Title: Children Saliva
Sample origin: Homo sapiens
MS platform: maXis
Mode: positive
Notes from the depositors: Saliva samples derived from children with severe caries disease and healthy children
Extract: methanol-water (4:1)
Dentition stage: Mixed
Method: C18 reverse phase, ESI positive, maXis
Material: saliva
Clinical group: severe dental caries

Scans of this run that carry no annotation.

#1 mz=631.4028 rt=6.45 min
strong (>30%): 327.194
medium (5-30%): 184.066 199.013 219.127 241.089 268.223 274.043 305.195 313.160 319.223 328.192 328.296 333.169 333.215 379.104 436.077 447.702 463.204 485.491 591.711 616.233 625.404

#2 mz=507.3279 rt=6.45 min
strong (>30%): 507.327
medium (5-30%): 125.960 156.987 223.241 243.804 245.221 281.052 281.247 311.943 336.223 341.253 364.746 382.113 440.152 464.338 469.281 469.314 479.824 484.791 493.868 505.298 505.487

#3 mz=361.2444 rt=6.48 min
strong (>30%): 105.000 241.217 273.147 291.197 292.201 361.239
medium (5-30%): 77.004 123.017 151.144 158.026 161.057 175.044 176.036 179.147 189.093 193.057 273.192 283.241 301.200 302.821 344.229 359.223

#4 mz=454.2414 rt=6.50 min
strong (>30%): 268.046 286.054 454.242
medium (5-30%): 139.073 156.085 184.077 187.019 240.048 251.018 269.044 287.057 288.045
weak (<5%): 89.058 222.877 227.054 238.014 239.020 251.068 267.903 288.084 323.036 420.313

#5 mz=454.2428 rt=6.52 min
strong (>30%): 286.053 454.240
medium (5-30%): 187.017 212.015 268.043 287.055 373.199
weak (<5%): 156.087 157.978 165.095 181.123 186.081 217.838 254.035 269.043 326.801 331.217 379.285 421.667 431.202 435.308 452.403

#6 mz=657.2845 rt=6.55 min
strong (>30%): 454.241
medium (5-30%): 256.036 268.036 286.050 441.076 454.170 455.258 456.246 469.066 655.268 657.275
weak (<5%): 171.082 187.028 248.046 284.102 349.221 351.276 353.169 361.031 443.493 470.067 509.801

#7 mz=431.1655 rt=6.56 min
strong (>30%): 113.963 211.931 269.158 287.164 367.122 368.130 385.132 390.139 403.137 408.148 426.160 431.161
medium (5-30%): 115.966 131.976 213.928 229.939 285.156 305.180 349.112 408.208 409.153 424.165

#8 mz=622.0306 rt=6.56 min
strong (>30%): 622.029
medium (5-30%): 291.937 321.240 322.243 540.010 619.422
weak (<5%): 87.043 186.963 229.919 248.926 254.932 272.933 274.940 303.162 322.313 341.261 371.204 454.012 475.986 523.482 558.024 620.497

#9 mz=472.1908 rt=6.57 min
strong (>30%): 113.965 211.929 269.153 287.167 390.139 408.150 426.159 431.165
medium (5-30%): 193.919 229.943 234.946 263.108 328.195 367.119 385.132 391.144 403.145 409.151 410.154 428.164 432.170 433.166

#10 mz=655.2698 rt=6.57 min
strong (>30%): 256.046 454.238 655.268
medium (5-30%): 240.050 265.164 287.220 321.228 333.138 339.147 355.134 371.193 373.200 381.183 449.883 469.055 487.087 577.358 614.257 635.390 652.434 653.391 653.427

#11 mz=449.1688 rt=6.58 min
strong (>30%): 145.022 209.967 227.976 228.933 252.942
medium (5-30%): 130.010 148.019 153.050 178.995 229.993 232.868 234.924 243.968 264.266 323.003 351.209 368.142 369.276 392.133 417.145 425.195 428.209

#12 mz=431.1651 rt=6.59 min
strong (>30%): 113.962 184.074 193.919 211.928 263.106 269.159 287.165 328.191 349.115 350.119 367.127 371.186 385.138 386.133 390.146 403.143 405.146 407.154 408.150 409.163
medium (5-30%): 233.102 321.250
